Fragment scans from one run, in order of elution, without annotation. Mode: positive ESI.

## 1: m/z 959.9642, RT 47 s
252.9284 0.11 / 462.4559 0.08 / 520.9065 0.09 / 533.9634 0.10 / 543.9549 0.07 / 657.6268 0.09 / 665.9010 0.10 / 679.7821 0.07 / 715.7920 0.07 / 746.7600 0.09 / 782.9940 0.08 / 790.6501 0.07 / 826.0861 0.09 / 828.5620 0.08 / 929.9852 0.07 / 944.0967 0.09 / 957.9841 0.33 / 959.9655 1.00

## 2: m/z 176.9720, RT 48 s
97.0612 0.16 / 97.9662 0.38 / 115.9307 0.26 / 128.9512 1.00 / 129.0048 0.11 / 136.9494 0.25 / 141.0888 0.47 / 143.0743 0.25 / 146.9716 0.42 / 148.9690 0.32 / 158.9625 0.43 / 159.9722 0.44 / 160.1076 0.21 / 160.1756 0.27 / 169.1463 0.45 / 176.9730 0.73

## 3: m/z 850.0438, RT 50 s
116.8959 0.16 / 243.9423 0.19 / 245.9365 0.14 / 266.9426 0.18 / 304.9198 0.16 / 319.9295 0.17 / 402.1271 0.17 / 431.9526 0.16 / 466.8523 0.16 / 471.9561 0.21 / 499.8135 0.15 / 506.0325 0.14 / 553.0192 0.14 / 590.9006 0.20 / 608.9449 0.16 / 634.1100 0.14 / 807.9922 1.00 / 850.0414 0.41

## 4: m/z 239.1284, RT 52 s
81.0684 0.26 / 105.0349 0.17 / 105.0532 0.23 / 106.0315 0.19 / 163.0717 1.00 / 172.0594 0.22 / 175.1475 0.29 / 188.1425 0.15 / 194.2168 0.17 / 195.1226 0.21 / 221.1641 0.22

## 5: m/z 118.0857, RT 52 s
87.1699 0.17 / 118.0860 1.00

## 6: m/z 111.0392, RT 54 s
87.0030 0.93 / 88.0239 0.38 / 93.0340 0.73 / 99.0162 1.00 / 108.0636 0.08

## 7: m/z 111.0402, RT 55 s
98.5119 1.00 / 99.1780 0.38 / 99.5069 0.36 / 99.5350 0.69 / 99.9257 0.31 / 99.9794 0.09 / 107.5167 0.64

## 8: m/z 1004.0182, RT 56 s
421.1262 0.26 / 483.8676 0.28 / 490.0705 0.33 / 632.7040 0.39 / 687.8026 0.34 / 712.0522 0.40 / 718.9489 0.36 / 854.9240 0.26 / 876.0594 0.28 / 896.8038 0.24 / 904.9902 0.26 / 914.7944 0.24 / 942.5270 0.26 / 943.9910 1.00 / 944.9940 0.85 / 945.0493 0.33 / 969.8564 0.25 / 985.8698 0.26

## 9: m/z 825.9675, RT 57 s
235.9058 0.13 / 245.8897 0.12 / 250.9121 0.16 / 266.9263 0.14 / 334.4157 0.17 / 363.9523 0.13 / 367.0535 0.12 / 400.9519 0.12 / 469.9277 0.15 / 562.9270 0.13 / 603.9416 0.14 / 615.1168 0.12 / 632.7440 0.15 / 690.0081 0.16 / 695.9318 0.12 / 702.3251 0.12 / 805.6898 0.13 / 825.9604 1.00

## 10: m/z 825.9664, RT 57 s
167.1047 0.12 / 228.9355 0.13 / 230.9310 0.11 / 243.9453 0.12 / 245.8960 0.12 / 282.8974 0.15 / 433.9296 0.10 / 469.9214 0.17 / 492.8954 0.11 / 502.0201 0.11 / 581.9312 0.14 / 690.0984 0.11 / 695.9387 0.13 / 736.0421 0.14 / 738.7682 0.13 / 822.0338 0.11 / 824.0242 0.17 / 825.9653 1.00

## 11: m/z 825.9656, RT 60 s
228.8874 0.15 / 265.8881 0.16 / 266.8842 0.16 / 312.8857 0.19 / 357.9072 0.18 / 419.9196 0.16 / 471.9906 0.20 / 482.1114 0.14 / 578.0018 0.15 / 581.9376 0.17 / 596.5193 0.19 / 635.9986 0.15 / 636.7258 0.14 / 693.9415 0.20 / 782.0093 0.14 / 796.2213 0.19 / 821.9941 0.15 / 825.9730 1.00

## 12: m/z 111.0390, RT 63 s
86.9993 0.69 / 97.0294 1.00 / 100.0331 0.62

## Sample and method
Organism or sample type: Homo sapiens
Instrument: maXis
Study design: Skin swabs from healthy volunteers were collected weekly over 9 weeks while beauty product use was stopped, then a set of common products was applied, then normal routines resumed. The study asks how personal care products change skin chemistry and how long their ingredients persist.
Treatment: personal products resumed
Time: week 9
Clinical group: healthy
Method: C18 positive ESI, maXis Q-TOF
Material: skin swab, Face
Dataset: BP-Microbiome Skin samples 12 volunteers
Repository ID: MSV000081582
